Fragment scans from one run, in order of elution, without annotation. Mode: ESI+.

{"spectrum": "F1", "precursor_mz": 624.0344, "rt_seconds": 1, "x": [393.970,413.972,455.987,475.992,477.989,540.006,541.008,558.015,622.028,624.031], "RelativeIntensity": [5,3,2,4,6,13,2,4,100,3]}

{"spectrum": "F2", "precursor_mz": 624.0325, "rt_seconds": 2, "x": [393.969,413.976,455.985,475.992,477.988,540.005,541.009,558.015,622.028,624.029], "RelativeIntensity": [3,2,2,3,5,13,2,5,100,2]}

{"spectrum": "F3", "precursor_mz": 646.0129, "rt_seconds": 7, "x": [277.346,321.232,332.886,350.890,475.404,533.108,562.734,644.008,644.106,646.005], "RelativeIntensity": [9,9,10,7,7,9,9,100,10,9]}

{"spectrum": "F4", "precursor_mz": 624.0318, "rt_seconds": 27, "x": [331.952,393.968,413.977,455.983,475.993,477.988,540.006,558.014,622.029,624.034], "RelativeIntensity": [2,3,2,3,3,6,14,5,100,2]}

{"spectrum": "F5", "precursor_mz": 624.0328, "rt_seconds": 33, "x": [331.951,393.970,455.988,475.994,477.988,540.006,541.007,558.017,622.029,624.029], "RelativeIntensity": [2,2,3,3,6,13,2,4,100,2]}

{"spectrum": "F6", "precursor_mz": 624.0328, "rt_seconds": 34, "x": [393.970,413.976,455.986,475.991,477.988,540.005,541.005,558.015,622.028,624.032], "RelativeIntensity": [3,2,3,3,5,12,2,6,100,2]}

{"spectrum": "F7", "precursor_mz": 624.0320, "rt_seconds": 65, "x": [393.969,415.970,455.986,475.995,477.988,540.005,541.004,558.015,622.029,624.031], "RelativeIntensity": [3,2,3,3,5,13,2,4,100,3]}

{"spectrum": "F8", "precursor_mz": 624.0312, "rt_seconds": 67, "x": [393.969,413.974,455.985,475.992,477.989,540.005,541.008,558.014,622.028,624.033], "RelativeIntensity": [3,2,3,3,4,12,2,3,100,3]}

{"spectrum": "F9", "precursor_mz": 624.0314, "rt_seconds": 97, "x": [393.969,415.973,455.984,475.992,477.987,540.007,541.008,558.014,622.028,624.030], "RelativeIntensity": [3,2,3,3,6,13,2,4,100,3]}

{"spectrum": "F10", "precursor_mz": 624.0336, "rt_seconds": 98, "x": [393.970,413.975,455.986,475.992,477.987,540.004,541.006,558.016,622.028,624.034], "RelativeIntensity": [3,2,3,2,5,14,2,4,100,3]}

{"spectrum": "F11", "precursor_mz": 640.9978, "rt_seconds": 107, "x": [155.965,359.242,409.922,415.096,475.383,582.022,582.186,602.018,603.011,622.045], "RelativeIntensity": [48,36,42,36,39,42,37,100,41,50]}

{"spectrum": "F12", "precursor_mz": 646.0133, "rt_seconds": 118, "x": [231.063,352.290,360.356,361.347,397.970,422.856,427.033,482.893,518.909,644.007], "RelativeIntensity": [11,12,11,11,11,12,11,11,11,100]}

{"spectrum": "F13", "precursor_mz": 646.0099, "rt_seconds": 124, "x": [181.917,212.005,293.958,309.149,357.893,362.937,402.174,413.925,426.881,644.010], "RelativeIntensity": [12,11,12,12,13,12,14,12,13,100]}

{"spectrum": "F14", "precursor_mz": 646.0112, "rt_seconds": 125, "x": [110.074,195.069,320.178,459.147,502.091,544.004,600.850,611.104,622.029,644.009], "RelativeIntensity": [10,8,11,8,8,9,8,8,14,100]}

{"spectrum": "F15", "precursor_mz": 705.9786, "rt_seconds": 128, "x": [313.948,322.018,413.152,486.306,550.965,602.022,622.014,644.005,645.003,705.986], "RelativeIntensity": [16,12,22,11,16,18,14,100,17,20]}

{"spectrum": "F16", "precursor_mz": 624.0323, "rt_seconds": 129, "x": [331.953,393.969,415.974,455.984,475.992,477.988,540.005,558.015,622.029,624.032], "RelativeIntensity": [2,3,2,2,3,4,14,4,100,3]}

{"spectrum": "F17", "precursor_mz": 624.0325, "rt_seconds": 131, "x": [393.969,413.977,415.971,455.986,475.994,477.987,540.004,558.016,622.029,624.034], "RelativeIntensity": [3,3,2,3,3,6,14,5,100,3]}

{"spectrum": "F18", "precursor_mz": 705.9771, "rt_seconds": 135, "x": [293.992,361.937,515.139,602.001,602.032,610.897,622.030,644.008,645.013,705.974], "RelativeIntensity": [13,12,15,30,28,12,18,100,24,24]}

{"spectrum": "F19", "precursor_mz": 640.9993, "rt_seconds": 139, "x": [297.991,338.154,401.472,435.082,467.178,471.408,540.011,582.021,602.014,603.029], "RelativeIntensity": [50,47,49,47,50,50,59,67,100,52]}

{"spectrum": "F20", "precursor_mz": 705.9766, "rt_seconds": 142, "x": [265.984,284.998,381.936,402.462,463.897,475.452,602.023,644.006,645.022,705.972], "RelativeIntensity": [14,13,13,13,14,16,30,100,29,27]}

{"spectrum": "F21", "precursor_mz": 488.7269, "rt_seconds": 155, "x": [120.081,158.091,173.052,175.117,177.102,255.141,272.175,343.206,344.208,458.230], "RelativeIntensity": [100,20,15,21,17,24,16,39,14,19]}

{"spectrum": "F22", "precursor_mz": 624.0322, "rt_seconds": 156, "x": [393.970,413.975,415.972,455.986,475.993,477.988,540.005,558.017,622.029,624.034], "RelativeIntensity": [3,2,2,3,3,6,12,5,100,3]}

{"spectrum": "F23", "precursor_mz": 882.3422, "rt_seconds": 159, "x": [235.105,354.157,458.185,476.199,477.207,634.263,777.291,778.303,864.350,882.346], "RelativeIntensity": [16,16,18,100,17,16,20,15,15,71]}

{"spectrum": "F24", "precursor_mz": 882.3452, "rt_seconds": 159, "x": [199.105,207.115,227.100,284.122,407.156,476.195,477.195,690.274,864.338,882.344], "RelativeIntensity": [25,25,36,24,51,74,44,31,27,100]}

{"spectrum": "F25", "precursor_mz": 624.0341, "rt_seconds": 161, "x": [393.968,413.973,455.987,475.991,477.987,540.005,541.009,558.015,622.028,624.033], "RelativeIntensity": [2,2,3,3,5,11,2,4,100,3]}

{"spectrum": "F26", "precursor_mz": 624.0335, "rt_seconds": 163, "x": [331.952,393.970,413.976,455.987,475.993,477.988,540.005,558.015,622.028,624.031], "RelativeIntensity": [2,4,2,2,4,5,13,5,100,4]}

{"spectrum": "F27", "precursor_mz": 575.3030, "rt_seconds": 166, "x": [185.165,186.167,189.086,213.157,217.082,234.144,290.097,304.113,389.163,401.129], "RelativeIntensity": [100,33,23,26,24,33,24,27,21,26]}

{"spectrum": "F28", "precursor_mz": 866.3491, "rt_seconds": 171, "x": [207.113,208.111,227.108,284.121,442.196,460.200,527.210,761.315,762.315,866.351], "RelativeIntensity": [30,25,26,29,44,94,25,23,41,100]}

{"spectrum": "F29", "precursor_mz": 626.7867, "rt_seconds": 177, "x": [155.079,193.095,216.097,287.138,416.970,542.000,550.283,623.030,624.033,625.029], "RelativeIntensity": [15,13,21,25,15,13,13,47,100,17]}

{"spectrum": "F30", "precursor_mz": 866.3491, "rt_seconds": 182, "x": [207.112,227.102,235.105,407.156,442.190,460.201,461.204,633.254,690.268,866.346], "RelativeIntensity": [9,31,10,14,9,100,18,16,10,39]}

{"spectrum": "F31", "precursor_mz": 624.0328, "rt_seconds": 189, "x": [393.968,413.973,415.971,455.987,475.990,477.988,540.006,558.015,622.028,624.033], "RelativeIntensity": [3,2,2,3,2,5,12,4,100,2]}

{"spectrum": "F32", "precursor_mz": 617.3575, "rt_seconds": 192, "x": [201.118,225.117,253.163,338.180,393.970,455.988,475.989,477.985,540.005,617.361], "RelativeIntensity": [17,16,19,18,21,29,28,36,83,100]}

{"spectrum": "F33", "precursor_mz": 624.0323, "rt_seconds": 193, "x": [331.952,393.970,413.976,455.983,475.994,477.989,540.006,558.016,622.029,624.033], "RelativeIntensity": [2,4,2,3,3,5,14,5,100,2]}

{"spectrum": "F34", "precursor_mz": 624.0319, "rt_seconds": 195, "x": [331.953,393.969,413.976,455.986,477.987,540.005,541.011,558.016,622.029,624.032], "RelativeIntensity": [2,3,2,2,5,13,2,3,100,3]}

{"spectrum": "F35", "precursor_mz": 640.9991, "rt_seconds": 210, "x": [120.083,171.112,238.092,272.159,309.930,403.481,442.047,584.970,602.023,636.333], "RelativeIntensity": [65,56,56,71,68,65,57,83,100,67]}

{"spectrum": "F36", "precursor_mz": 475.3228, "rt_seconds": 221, "x": [159.091,173.130,187.070,200.110,202.078,241.077,287.170,357.679,468.203,475.327], "RelativeIntensity": [12,10,12,10,11,13,11,10,8,100]}

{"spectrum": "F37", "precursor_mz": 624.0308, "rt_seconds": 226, "x": [393.971,415.972,455.986,475.992,477.988,540.004,541.007,558.015,622.028,624.033], "RelativeIntensity": [3,2,3,2,6,14,2,5,100,3]}

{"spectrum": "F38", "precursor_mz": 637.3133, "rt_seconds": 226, "x": [129.102,130.086,198.122,213.088,215.137,216.135,226.115,244.127,544.212,624.325], "RelativeIntensity": [100,30,19,29,25,21,23,39,21,27]}

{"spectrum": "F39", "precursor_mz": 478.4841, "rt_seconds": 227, "x": [102.055,129.102,185.090,209.091,213.087,215.137,226.119,234.144,240.133,244.127], "RelativeIntensity": [28,100,29,20,41,33,38,22,24,23]}

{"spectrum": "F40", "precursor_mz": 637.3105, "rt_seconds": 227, "x": [129.102,213.088,226.115,234.140,240.129,244.124,415.167,555.948,585.249,637.314], "RelativeIntensity": [100,27,15,16,18,18,17,16,15,27]}

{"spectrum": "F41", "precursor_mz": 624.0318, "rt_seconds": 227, "x": [351.960,393.966,413.975,455.984,475.993,477.990,540.005,558.015,622.029,624.032], "RelativeIntensity": [2,3,2,2,3,5,15,4,100,2]}

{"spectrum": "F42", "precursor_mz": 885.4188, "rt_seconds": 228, "x": [171.146,173.055,218.114,267.112,288.110,302.097,401.161,500.225,622.021,864.406], "RelativeIntensity": [27,42,24,21,24,100,50,26,24,26]}

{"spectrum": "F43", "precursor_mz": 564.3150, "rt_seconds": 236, "x": [129.101,197.135,199.105,214.091,217.084,231.145,233.130,390.711,409.206,544.216], "RelativeIntensity": [100,29,22,29,20,22,19,21,20,20]}

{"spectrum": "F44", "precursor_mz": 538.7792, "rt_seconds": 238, "x": [129.101,130.063,173.092,185.094,209.089,213.081,215.138,226.116,235.109,244.130], "RelativeIntensity": [100,22,22,25,22,42,51,29,24,28]}

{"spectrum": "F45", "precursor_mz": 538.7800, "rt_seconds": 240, "x": [104.053,129.101,130.102,198.120,209.089,213.084,215.138,226.119,240.136,260.201], "RelativeIntensity": [21,100,15,16,17,26,25,28,23,15]}

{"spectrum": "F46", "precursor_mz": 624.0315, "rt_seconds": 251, "x": [393.968,413.973,455.988,475.991,477.989,540.005,541.004,558.014,622.028,624.032], "RelativeIntensity": [4,2,4,3,5,13,2,5,100,3]}

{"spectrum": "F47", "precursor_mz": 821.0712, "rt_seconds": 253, "x": [120.081,171.078,175.085,217.085,235.106,263.101,264.101,432.171,433.203,743.360], "RelativeIntensity": [30,19,27,20,100,44,21,21,20,19]}

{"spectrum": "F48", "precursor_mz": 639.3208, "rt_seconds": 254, "x": [120.079,129.101,130.053,173.127,175.085,190.087,201.124,235.107,236.108,263.100], "RelativeIntensity": [20,23,20,23,25,21,22,100,30,20]}

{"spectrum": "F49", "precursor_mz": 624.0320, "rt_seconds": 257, "x": [393.971,413.974,455.987,475.993,477.988,540.005,541.006,558.016,622.029,624.031], "RelativeIntensity": [4,2,3,4,5,12,2,5,100,3]}

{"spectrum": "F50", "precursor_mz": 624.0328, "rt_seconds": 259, "x": [331.951,393.970,413.975,455.985,475.992,477.987,540.005,558.014,622.028,624.034], "RelativeIntensity": [2,3,2,2,3,5,12,4,100,3]}

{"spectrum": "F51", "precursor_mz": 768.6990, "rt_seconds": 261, "x": [120.080,133.062,172.074,217.085,220.089,231.122,235.104,236.110,263.099,264.100], "RelativeIntensity": [22,31,21,27,54,29,100,23,27,25]}

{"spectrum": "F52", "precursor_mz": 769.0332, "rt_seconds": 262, "x": [120.080,133.061,175.089,203.066,220.093,235.107,236.106,263.100,277.113,299.163], "RelativeIntensity": [27,48,26,20,55,100,21,41,33,20]}

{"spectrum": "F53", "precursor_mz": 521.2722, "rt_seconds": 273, "x": [110.070,129.101,159.072,173.124,201.122,226.158,244.172,271.058,423.217,427.180], "RelativeIntensity": [13,14,13,14,17,11,11,100,14,13]}

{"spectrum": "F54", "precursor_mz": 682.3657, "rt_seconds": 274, "x": [120.082,129.102,173.129,175.086,235.105,400.233,412.234,622.026,623.023,668.724], "RelativeIntensity": [24,42,40,20,50,21,22,100,29,23]}

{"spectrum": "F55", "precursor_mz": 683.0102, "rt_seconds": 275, "x": [129.100,173.130,190.080,201.121,217.084,235.107,545.253,614.316,622.029,624.019], "RelativeIntensity": [20,18,13,17,14,34,15,15,100,13]}

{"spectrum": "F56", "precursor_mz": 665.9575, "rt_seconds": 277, "x": [129.104,240.126,256.170,271.108,304.125,402.156,478.525,501.178,622.025,623.033], "RelativeIntensity": [18,15,17,14,13,14,13,13,100,15]}

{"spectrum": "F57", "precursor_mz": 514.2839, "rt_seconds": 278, "x": [166.081,173.134,185.092,201.121,213.085,223.148,229.118,301.186,429.288,441.197], "RelativeIntensity": [24,22,43,100,56,23,31,41,26,35]}

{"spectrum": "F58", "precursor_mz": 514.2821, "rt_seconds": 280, "x": [104.056,120.081,129.102,136.075,183.112,185.090,201.123,213.087,244.167,301.183], "RelativeIntensity": [55,23,41,37,28,36,100,50,26,40]}

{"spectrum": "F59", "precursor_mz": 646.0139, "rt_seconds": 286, "x": [120.080,185.170,201.124,226.116,355.165,394.168,422.971,519.254,628.570,644.012], "RelativeIntensity": [21,14,18,14,16,16,14,16,19,100]}

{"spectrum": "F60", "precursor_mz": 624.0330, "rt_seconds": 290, "x": [393.969,413.974,455.986,475.993,477.989,540.005,541.006,558.014,622.028,624.031], "RelativeIntensity": [3,2,3,3,5,14,2,4,100,3]}

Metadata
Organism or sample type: Mus musculus
MS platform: maXis
Preparation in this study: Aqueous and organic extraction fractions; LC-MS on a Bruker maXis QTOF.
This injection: extract: aqueous
Dataset: Mouse dataset
Repository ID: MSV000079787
